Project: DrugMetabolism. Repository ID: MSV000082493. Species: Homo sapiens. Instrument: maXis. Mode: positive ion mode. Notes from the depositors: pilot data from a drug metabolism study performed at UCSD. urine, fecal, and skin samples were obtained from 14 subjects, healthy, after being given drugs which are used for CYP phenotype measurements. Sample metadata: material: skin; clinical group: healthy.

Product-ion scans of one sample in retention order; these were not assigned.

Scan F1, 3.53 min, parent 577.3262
577.3309 | 0.53,
575.3155 | 0.37,
574.3705 | 0.09,
520.2896 | 0.07,
365.1373 | 0.32,
363.2276 | 0.08,
351.2031 | 0.07,
338.1273 | 0.12,
338.1068 | 0.13,
337.1059 | 1.00,
261.1080 | 0.29,
260.0959 | 0.16,
259.0913 | 0.08,
253.1418 | 0.08

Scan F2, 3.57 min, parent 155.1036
155.1051 | 0.53,
142.0354 | 0.05,
137.0894 | 0.51,
113.9617 | 0.10,
111.0852 | 0.03,
111.0048 | 0.05,
110.1001 | 0.05,
109.0951 | 1.00,
99.0395 | 0.09,
95.0469 | 0.07,
81.0325 | 0.06,
79.0474 | 0.04

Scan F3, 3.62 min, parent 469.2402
469.2438 | 1.00,
467.2608 | 0.43,
467.1988 | 0.13,
466.7448 | 0.11,
466.2425 | 0.20,
453.2835 | 0.11,
453.2344 | 0.14,
432.2101 | 0.15,
259.1280 | 0.11,
237.1496 | 0.15,
202.0926 | 0.12,
183.0712 | 0.11,
162.1322 | 0.11,
143.1003 | 0.11

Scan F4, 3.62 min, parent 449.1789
449.1760 | 1.00,
447.2610 | 0.12,
447.2376 | 0.09,
430.2590 | 0.07,
429.2488 | 0.13,
389.1907 | 0.05,
333.0944 | 0.05,
299.1510 | 0.05,
279.1523 | 0.06,
249.1545 | 0.06,
241.1414 | 0.14,
185.9561 | 0.05,
133.0618 | 0.06,
125.0910 | 0.05

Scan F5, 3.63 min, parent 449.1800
449.1772 | 1.00,
447.3549 | 0.08,
447.2783 | 0.27,
447.2362 | 0.29,
447.1934 | 0.11,
413.2674 | 0.11,
411.2380 | 0.15,
291.1639 | 0.11,
271.1242 | 0.12,
264.2054 | 0.08,
249.1436 | 0.07,
227.1358 | 0.16,
221.1177 | 0.09,
182.0995 | 0.08

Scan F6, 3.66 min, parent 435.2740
435.2727 | 1.00,
433.2505 | 0.20,
433.0462 | 0.02,
419.0022 | 0.02,
395.6805 | 0.02,
337.1010 | 0.02,
329.1470 | 0.02,
314.8294 | 0.02,
272.1613 | 0.02,
261.1441 | 0.02,
257.1237 | 0.02,
249.1511 | 0.03,
227.1606 | 0.02,
227.1258 | 0.02

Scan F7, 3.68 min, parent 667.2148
665.3748 | 0.06,
665.3428 | 0.05,
664.3887 | 0.03,
647.3622 | 0.04,
407.1387 | 0.03,
355.1014 | 0.06,
354.2041 | 0.03,
354.1047 | 0.15,
353.0986 | 1.00,
338.1102 | 0.13,
337.1044 | 0.53,
335.2184 | 0.05,
335.1833 | 0.05,
141.0892 | 0.03

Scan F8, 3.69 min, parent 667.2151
665.4208 | 0.10,
665.3804 | 0.06,
665.3040 | 0.06,
664.4236 | 0.05,
664.3256 | 0.06,
631.3685 | 0.07,
609.3259 | 0.08,
507.2577 | 0.06,
354.1034 | 0.39,
353.1008 | 1.00,
338.1128 | 0.10,
337.2049 | 0.06,
337.1046 | 0.83,
167.1132 | 0.06

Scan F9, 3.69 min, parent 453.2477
453.2441 | 1.00,
451.2685 | 0.65,
451.2167 | 0.23,
337.1041 | 0.10,
309.1674 | 0.13,
289.2095 | 0.14,
286.0714 | 0.10,
266.1513 | 0.11,
265.1405 | 0.11,
198.0883 | 0.11,
191.1118 | 0.11,
139.0357 | 0.10,
137.0497 | 0.10,
130.0801 | 0.11

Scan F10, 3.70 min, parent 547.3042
547.2974 | 0.24,
545.3877 | 0.13,
545.3244 | 0.27,
545.2892 | 0.18,
530.3019 | 0.10,
529.3032 | 0.13,
511.2847 | 0.17,
359.2148 | 0.09,
337.1046 | 1.00,
245.1339 | 0.09,
233.0844 | 0.14,
231.1274 | 0.10,
213.1150 | 0.20,
213.0845 | 0.09

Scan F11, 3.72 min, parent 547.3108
545.3375 | 0.17,
545.2939 | 0.17,
529.2963 | 0.31,
512.2821 | 0.10,
511.2956 | 0.23,
387.2009 | 0.14,
373.2251 | 0.19,
360.2144 | 0.13,
359.2115 | 0.15,
338.1136 | 0.13,
337.1019 | 1.00,
245.1400 | 0.13,
227.1276 | 0.13,
213.1074 | 0.13

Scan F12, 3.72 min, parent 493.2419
493.2393 | 1.00,
491.3168 | 0.04,
491.2593 | 0.05,
459.3182 | 0.03,
396.0967 | 0.03,
337.1068 | 0.02,
294.1572 | 0.02,
227.1624 | 0.03,
225.1128 | 0.03,
183.1067 | 0.02,
181.0397 | 0.02,
169.0835 | 0.03,
149.1416 | 0.03,
125.0893 | 0.02

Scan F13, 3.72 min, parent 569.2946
569.2922 | 1.00,
567.3699 | 0.10,
567.3202 | 0.26,
566.3785 | 0.18,
566.3140 | 0.12,
551.3201 | 0.07,
499.7129 | 0.06,
395.2379 | 0.08,
335.1826 | 0.10,
321.6992 | 0.08,
317.1692 | 0.12,
251.1267 | 0.13,
227.1269 | 0.14,
99.0731 | 0.07

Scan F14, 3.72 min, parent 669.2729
669.2698 | 0.59,
667.4402 | 0.06,
667.3293 | 0.16,
666.3551 | 0.06,
610.2825 | 0.07,
609.2541 | 0.08,
354.1348 | 0.07,
354.0996 | 0.12,
353.1898 | 0.07,
353.1569 | 0.08,
353.0995 | 0.88,
338.1074 | 0.11,
337.1058 | 1.00,
287.1680 | 0.07

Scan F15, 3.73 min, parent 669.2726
669.2725 | 0.45,
667.3294 | 0.06,
666.3707 | 0.08,
609.2543 | 0.12,
549.2336 | 0.04,
355.0939 | 0.04,
354.1080 | 0.13,
353.0997 | 0.83,
345.1711 | 0.04,
338.1998 | 0.07,
338.1125 | 0.26,
337.2129 | 0.06,
337.1048 | 1.00,
271.2229 | 0.04

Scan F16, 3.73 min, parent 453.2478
453.2452 | 1.00,
451.2679 | 0.38,
451.2331 | 0.10,
444.2595 | 0.08,
434.3198 | 0.08,
433.2502 | 0.12,
302.0567 | 0.08,
299.1863 | 0.10,
287.1295 | 0.08,
285.0714 | 0.09,
263.2044 | 0.08,
251.1300 | 0.09,
227.1287 | 0.10,
193.0987 | 0.09

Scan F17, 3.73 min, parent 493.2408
493.2401 | 1.00,
491.3002 | 0.37,
491.2656 | 0.33,
490.3210 | 0.10,
459.2553 | 0.12,
454.0671 | 0.10,
429.2680 | 0.11,
424.2427 | 0.10,
397.1560 | 0.09,
373.2441 | 0.09,
337.1021 | 0.09,
290.1061 | 0.10,
201.8674 | 0.09,
105.0279 | 0.09

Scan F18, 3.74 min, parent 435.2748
435.2724 | 1.00,
433.2549 | 0.18,
433.2179 | 0.12,
417.2732 | 0.07,
363.2115 | 0.03,
335.1909 | 0.05,
312.0569 | 0.04,
241.1081 | 0.03,
235.1396 | 0.03,
231.1153 | 0.03,
227.1292 | 0.03,
203.0945 | 0.03,
186.0652 | 0.03,
87.0321 | 0.03

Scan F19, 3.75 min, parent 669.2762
669.2775 | 1.00,
667.3502 | 0.17,
666.3475 | 0.13,
551.2277 | 0.10,
431.2366 | 0.11,
429.1981 | 0.11,
385.9240 | 0.12,
354.1008 | 0.16,
353.1934 | 0.14,
353.1022 | 0.46,
338.1065 | 0.21,
337.1033 | 0.85,
316.1543 | 0.10,
171.1391 | 0.14

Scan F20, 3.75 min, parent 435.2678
435.2715 | 1.00,
433.4649 | 0.03,
433.2569 | 0.23,
432.9255 | 0.03,
415.2342 | 0.08,
385.1082 | 0.03,
370.6552 | 0.03,
283.1692 | 0.03,
279.1472 | 0.03,
267.1552 | 0.03,
228.1427 | 0.03,
227.1261 | 0.08,
197.0098 | 0.06,
139.0610 | 0.03

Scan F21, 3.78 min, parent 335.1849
335.1828 | 1.00,
333.2008 | 0.15,
327.1523 | 0.05,
324.1499 | 0.05,
297.1619 | 0.06,
281.0710 | 0.05,
266.1353 | 0.09,
261.2262 | 0.06,
251.2417 | 0.06,
204.0862 | 0.07,
184.0622 | 0.05,
173.1008 | 0.09,
165.0409 | 0.06,
105.0328 | 0.07

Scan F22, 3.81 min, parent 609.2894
609.2938 | 1.00,
607.3786 | 0.26,
607.3464 | 0.19,
607.3045 | 0.21,
606.3838 | 0.23,
606.3301 | 0.11,
549.2580 | 0.10,
368.9865 | 0.10,
367.2022 | 0.10,
365.1379 | 0.31,
351.2588 | 0.09,
337.1048 | 0.57,
249.1421 | 0.09,
223.1315 | 0.11

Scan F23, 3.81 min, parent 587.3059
585.3645 | 0.34,
585.3015 | 0.45,
584.3084 | 1.00,
584.2150 | 0.12,
570.3032 | 0.12,
569.3005 | 0.19,
539.2485 | 0.12,
429.2675 | 0.11,
383.2114 | 0.17,
381.1944 | 0.12,
309.1296 | 0.14,
269.1072 | 0.13,
227.1249 | 0.25,
213.1101 | 0.37

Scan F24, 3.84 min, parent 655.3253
655.3291 | 0.67,
653.3455 | 0.48,
652.3922 | 0.11,
652.2913 | 0.07,
464.2325 | 0.07,
451.2637 | 0.08,
381.1511 | 0.08,
339.2227 | 0.15,
339.1754 | 0.08,
339.1185 | 0.09,
338.1088 | 0.74,
337.1048 | 1.00,
336.2124 | 0.07,
95.0801 | 0.10

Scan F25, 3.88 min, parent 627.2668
627.2684 | 1.00,
625.3170 | 0.07,
625.2496 | 0.12,
624.0316 | 0.74,
609.2538 | 0.06,
457.1676 | 0.08,
453.1766 | 0.06,
439.1644 | 0.13,
353.1931 | 0.07,
337.1031 | 0.11,
233.1072 | 0.06,
228.1321 | 0.06,
227.1259 | 0.09,
214.1718 | 0.05

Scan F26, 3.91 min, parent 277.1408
277.1431 | 1.00,
255.1390 | 0.20,
235.0488 | 0.21,
233.0872 | 0.19,
195.1126 | 0.29,
191.1430 | 0.23,
188.0918 | 0.25,
137.0839 | 0.34,
121.0980 | 0.35,
112.9846 | 0.20,
81.0640 | 0.31

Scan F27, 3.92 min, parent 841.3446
841.3447 | 1.00,
839.3923 | 0.05,
837.4376 | 0.07,
784.4545 | 0.06,
782.3372 | 0.08,
781.4019 | 0.05,
781.3172 | 0.21,
721.2958 | 0.05,
640.6018 | 0.05,
613.2920 | 0.05,
523.3335 | 0.05,
467.0531 | 0.05,
333.1969 | 0.07,
227.1409 | 0.07

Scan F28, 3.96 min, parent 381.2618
381.2630 | 1.00,
379.3102 | 0.16,
379.2847 | 0.15,
379.2527 | 0.25,
379.2100 | 0.14,
379.1190 | 0.23,
363.2348 | 0.15,
311.1088 | 0.12,
303.2000 | 0.11,
283.1795 | 0.11,
283.1177 | 0.12,
247.1282 | 0.13,
165.0842 | 0.11,
136.0534 | 0.14

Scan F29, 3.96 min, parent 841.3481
841.3454 | 1.00,
839.4969 | 0.08,
839.4358 | 0.16,
837.4522 | 0.10,
781.3325 | 0.26,
541.2505 | 0.10,
525.3235 | 0.07,
499.2242 | 0.08,
455.1940 | 0.08,
359.1810 | 0.08,
334.1129 | 0.07,
316.3065 | 0.09,
245.1388 | 0.09,
218.0829 | 0.11

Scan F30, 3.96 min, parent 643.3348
641.2843 | 1.00,
640.3469 | 0.06,
471.1952 | 0.17,
469.2544 | 0.05,
454.1798 | 0.07,
453.1810 | 0.33,
415.1679 | 0.06,
401.2236 | 0.06,
383.1964 | 0.04,
337.1056 | 0.08,
285.0966 | 0.05,
263.0809 | 0.09,
227.1237 | 0.18,
189.1132 | 0.08

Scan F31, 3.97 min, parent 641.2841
641.2855 | 1.00,
639.3300 | 0.24,
545.2538 | 0.03,
471.1882 | 0.11,
454.1874 | 0.10,
453.1797 | 0.31,
441.2966 | 0.03,
319.1048 | 0.06,
263.0775 | 0.04,
245.0706 | 0.06,
239.0813 | 0.03,
227.1281 | 0.19,
209.1190 | 0.03,
149.0773 | 0.03

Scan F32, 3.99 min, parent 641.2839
641.2788 | 1.00,
639.3704 | 0.18,
639.3347 | 0.26,
639.2462 | 0.15,
638.3668 | 0.10,
638.3271 | 0.21,
471.1874 | 0.10,
453.1841 | 0.32,
263.0839 | 0.11,
245.0641 | 0.13,
237.1422 | 0.11,
227.1271 | 0.12,
227.0595 | 0.10,
211.0924 | 0.11

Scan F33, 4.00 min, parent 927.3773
927.3858 | 1.00,
925.5660 | 0.08,
925.4265 | 0.09,
923.0165 | 0.08,
867.3503 | 0.16,
747.3328 | 0.08,
583.3293 | 0.06,
509.3188 | 0.08,
490.1675 | 0.06,
479.1588 | 0.07,
437.2281 | 0.06,
421.2192 | 0.06,
365.2216 | 0.08,
316.2919 | 0.06

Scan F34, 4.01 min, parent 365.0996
363.2096 | 1.00,
343.1930 | 0.41,
328.0731 | 0.62,
303.1633 | 0.35,
281.1014 | 0.35,
250.9877 | 0.38,
244.9444 | 0.40,
243.0997 | 0.46,
229.0077 | 0.35,
214.0988 | 0.54,
180.9865 | 0.38,
179.1062 | 0.41,
123.0391 | 0.69,
121.0985 | 0.47

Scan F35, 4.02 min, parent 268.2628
268.2630 | 1.00,
250.1770 | 0.02,
245.0740 | 0.02,
238.0372 | 0.02,
230.0468 | 0.03,
211.2171 | 0.03,
199.0611 | 0.03,
196.1259 | 0.03,
193.8011 | 0.02,
160.0201 | 0.04,
152.0600 | 0.02,
135.0757 | 0.05,
116.9701 | 0.03,
113.9529 | 0.02

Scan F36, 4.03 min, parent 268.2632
268.2631 | 1.00,
258.1512 | 0.06,
257.1306 | 0.06,
251.0909 | 0.06,
249.1800 | 0.06,
249.1493 | 0.05,
221.1464 | 0.05,
209.1937 | 0.05,
197.0995 | 0.07,
197.0094 | 0.05,
167.0408 | 0.06,
137.1267 | 0.05,
113.0926 | 0.05,
81.0611 | 0.05

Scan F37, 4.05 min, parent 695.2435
693.4158 | 0.12,
693.3669 | 0.12,
693.3304 | 0.07,
692.3875 | 0.07,
526.7136 | 0.05,
525.2050 | 0.05,
455.2167 | 0.05,
383.1382 | 0.07,
382.1311 | 0.20,
381.2214 | 0.06,
381.1308 | 1.00,
379.1921 | 0.06,
337.1046 | 0.15,
324.1642 | 0.07

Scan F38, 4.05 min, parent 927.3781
927.3843 | 1.00,
924.3956 | 0.05,
923.5115 | 0.08,
923.4545 | 0.09,
868.3660 | 0.13,
867.3583 | 0.05,
643.3796 | 0.05,
627.2974 | 0.05,
611.1823 | 0.07,
592.3424 | 0.05,
543.3017 | 0.07,
535.1979 | 0.05,
349.0284 | 0.05,
276.2094 | 0.05

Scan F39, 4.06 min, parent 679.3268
679.3309 | 0.30,
677.3969 | 0.10,
677.3345 | 0.06,
676.4045 | 0.07,
675.4067 | 0.07,
381.1243 | 0.09,
369.1876 | 0.07,
367.1380 | 0.09,
366.1381 | 0.38,
365.1371 | 1.00,
361.1910 | 0.06,
338.1093 | 0.07,
337.1388 | 0.08,
337.1066 | 0.33

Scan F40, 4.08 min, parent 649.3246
649.3205 | 0.38,
647.4073 | 0.04,
647.3370 | 0.06,
646.3517 | 0.02,
379.2154 | 0.03,
338.2368 | 0.03,
338.1502 | 0.03,
338.1099 | 0.23,
337.2361 | 0.04,
337.1055 | 1.00,
335.2145 | 0.09,
333.1976 | 0.03,
293.0175 | 0.03,
123.0785 | 0.03

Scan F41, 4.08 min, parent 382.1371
382.1324 | 1.00,
380.2334 | 0.17,
380.1814 | 0.16,
327.1226 | 0.16,
319.1968 | 0.20,
316.0977 | 0.19,
301.8658 | 0.17,
245.1095 | 0.17,
213.0364 | 0.25,
177.0467 | 0.15,
167.0574 | 0.16,
149.0106 | 0.18,
133.0605 | 0.16,
85.0606 | 0.24

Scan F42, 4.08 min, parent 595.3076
595.3116 | 1.00,
593.4304 | 0.08,
593.3382 | 0.50,
593.2898 | 0.14,
592.4147 | 0.09,
592.3645 | 0.08,
592.3125 | 0.24,
407.2119 | 0.08,
338.1027 | 0.09,
337.1066 | 0.17,
279.1475 | 0.08,
265.1392 | 0.09,
251.1224 | 0.08,
149.0568 | 0.08

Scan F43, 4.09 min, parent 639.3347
639.3416 | 1.00,
637.4313 | 0.07,
637.3521 | 0.22,
636.4329 | 0.07,
636.3661 | 0.09,
636.3363 | 0.10,
623.3245 | 0.10,
452.2541 | 0.09,
358.2009 | 0.07,
338.1094 | 0.11,
337.2258 | 0.08,
337.1065 | 0.12,
325.2027 | 0.08,
199.1276 | 0.08

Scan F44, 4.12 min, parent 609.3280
609.3297 | 1.00,
607.4084 | 0.17,
607.3450 | 0.30,
607.3008 | 0.24,
477.2532 | 0.07,
448.2335 | 0.08,
427.1821 | 0.09,
293.2124 | 0.09,
289.1384 | 0.15,
267.1541 | 0.11,
245.0341 | 0.07,
189.1136 | 0.09,
149.0541 | 0.10,
100.0466 | 0.08

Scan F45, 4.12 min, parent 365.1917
365.1961 | 1.00,
363.2470 | 0.21,
363.2152 | 0.46,
363.1162 | 0.33,
303.1872 | 0.12,
296.1568 | 0.14,
281.1518 | 0.18,
278.9892 | 0.13,
260.9600 | 0.14,
249.1474 | 0.44,
243.1006 | 0.18,
239.1312 | 0.14,
207.0985 | 0.16,
177.0206 | 0.14

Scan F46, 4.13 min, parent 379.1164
379.1122 | 1.00,
377.2309 | 0.21,
377.1906 | 0.15,
365.6764 | 0.07,
322.1556 | 0.07,
304.1384 | 0.07,
291.1491 | 0.06,
271.1136 | 0.06,
257.0775 | 0.10,
227.0552 | 0.08,
139.1115 | 0.08,
135.1170 | 0.07,
133.9676 | 0.06,
81.0288 | 0.06

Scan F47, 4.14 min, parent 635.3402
635.3400 | 1.00,
633.3608 | 0.12,
633.3047 | 0.04,
611.2590 | 0.03,
593.6475 | 0.04,
593.2498 | 0.03,
447.2441 | 0.05,
363.7317 | 0.04,
337.1012 | 0.12,
325.1913 | 0.06,
321.1108 | 0.07,
319.1534 | 0.03,
318.2996 | 0.10,
209.1384 | 0.04

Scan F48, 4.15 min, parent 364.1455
362.1953 | 0.69,
331.0979 | 0.62,
318.2373 | 0.62,
310.0239 | 0.69,
305.1303 | 0.79,
285.0122 | 0.77,
269.1210 | 1.00,
243.0996 | 0.95,
237.1009 | 0.72,
235.0507 | 0.62,
226.1441 | 0.67,
225.0959 | 0.69,
174.1033 | 0.67,
123.0702 | 0.72

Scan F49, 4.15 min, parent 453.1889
453.1924 | 1.00,
451.3074 | 0.10,
451.2556 | 0.11,
451.2314 | 0.10,
373.1795 | 0.10,
341.2437 | 0.10,
324.0302 | 0.10,
302.1795 | 0.08,
296.1068 | 0.10,
293.1540 | 0.09,
185.1005 | 0.10,
153.0928 | 0.08,
149.0594 | 0.39,
105.0309 | 0.11

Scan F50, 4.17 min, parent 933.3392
933.3397 | 0.02,
669.3271 | 0.03,
638.2328 | 0.03,
637.2363 | 0.10,
622.2274 | 0.03,
621.2268 | 0.11,
620.2281 | 0.28,
619.2249 | 1.00,
470.0510 | 0.02,
469.0472 | 0.07,
451.0381 | 0.03,
371.0779 | 0.02

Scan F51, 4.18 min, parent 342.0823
342.0848 | 0.20,
340.1172 | 0.11,
285.0253 | 0.06,
284.0297 | 0.11,
283.0265 | 0.79,
281.0291 | 0.06,
267.0139 | 0.07,
265.0139 | 0.16,
238.9994 | 0.20,
182.9717 | 0.06,
163.0753 | 0.06,
150.0617 | 0.07,
149.0569 | 0.84,
105.0298 | 1.00

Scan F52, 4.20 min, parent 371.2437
371.2431 | 1.00,
369.3896 | 0.10,
369.2600 | 0.05,
319.1088 | 0.06,
301.0834 | 0.05,
245.0768 | 0.04,
229.1452 | 0.06,
189.1138 | 0.15,
171.1024 | 0.10,
149.0595 | 0.25,
143.1071 | 0.05,
127.1077 | 0.09,
125.0910 | 0.10,
97.0957 | 0.09

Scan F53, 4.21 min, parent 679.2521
677.4430 | 0.04,
677.3995 | 0.06,
676.3840 | 0.03,
395.1818 | 0.03,
380.2116 | 0.03,
367.1443 | 0.12,
366.1413 | 0.34,
365.2362 | 0.08,
365.2081 | 0.03,
365.1378 | 1.00,
338.1074 | 0.10,
337.1057 | 0.73,
263.2381 | 0.03,
227.1382 | 0.03

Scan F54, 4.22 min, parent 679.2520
677.4332 | 0.05,
677.4006 | 0.07,
677.2876 | 0.05,
676.4446 | 0.03,
610.4047 | 0.03,
437.2614 | 0.03,
366.1406 | 0.25,
365.2255 | 0.07,
365.1345 | 1.00,
339.1107 | 0.04,
338.1089 | 0.13,
337.1051 | 0.72,
249.1450 | 0.03,
227.1311 | 0.04

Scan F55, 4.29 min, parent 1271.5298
1271.5251 | 1.00,
1269.4712 | 0.04,
1212.5505 | 0.04,
1211.5039 | 0.09,
1152.4847 | 0.05,
1151.5226 | 0.04,
1092.4648 | 0.03,
972.3474 | 0.03,
756.2346 | 0.04,
652.3052 | 0.03,
613.3327 | 0.03,
482.3320 | 0.04,
243.1058 | 0.04,
229.1050 | 0.04

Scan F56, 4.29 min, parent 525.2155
525.2103 | 1.00,
523.3287 | 0.15,
523.2753 | 0.20,
514.8405 | 0.09,
387.1320 | 0.07,
379.1834 | 0.08,
361.1928 | 0.08,
337.1025 | 0.13,
305.0971 | 0.10,
245.1365 | 0.14,
225.1708 | 0.11,
225.0328 | 0.09,
133.0979 | 0.13,
89.0552 | 0.16

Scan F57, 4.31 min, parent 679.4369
679.4309 | 0.13,
677.4058 | 0.08,
677.3549 | 0.08,
677.3120 | 0.05,
664.3878 | 0.06,
509.2901 | 0.04,
442.9536 | 0.04,
367.1471 | 0.05,
366.1374 | 0.19,
365.2760 | 0.04,
365.1353 | 1.00,
338.1146 | 0.10,
337.1037 | 0.44,
254.1417 | 0.04

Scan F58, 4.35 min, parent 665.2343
663.4144 | 0.04,
663.3375 | 0.08,
662.4425 | 0.04,
622.0195 | 0.02,
405.1725 | 0.03,
396.2398 | 0.03,
353.1306 | 0.07,
352.1233 | 0.33,
351.2045 | 0.04,
351.1210 | 1.00,
338.1109 | 0.18,
337.1052 | 0.72,
299.2513 | 0.02,
129.0545 | 0.02

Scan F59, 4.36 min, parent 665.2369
663.4222 | 0.08,
663.3683 | 0.08,
662.3352 | 0.03,
661.3853 | 0.04,
600.3611 | 0.03,
551.3499 | 0.03,
373.2315 | 0.03,
353.1293 | 0.04,
352.1262 | 0.15,
351.1208 | 1.00,
339.1144 | 0.03,
338.1080 | 0.21,
337.1055 | 0.77,
335.2246 | 0.04

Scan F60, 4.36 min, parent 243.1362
243.1361 | 1.00,
215.1542 | 0.04,
212.1231 | 0.12,
197.1860 | 0.05,
189.1618 | 0.04,
153.1022 | 0.04,
135.0795 | 0.03,
125.0988 | 0.06
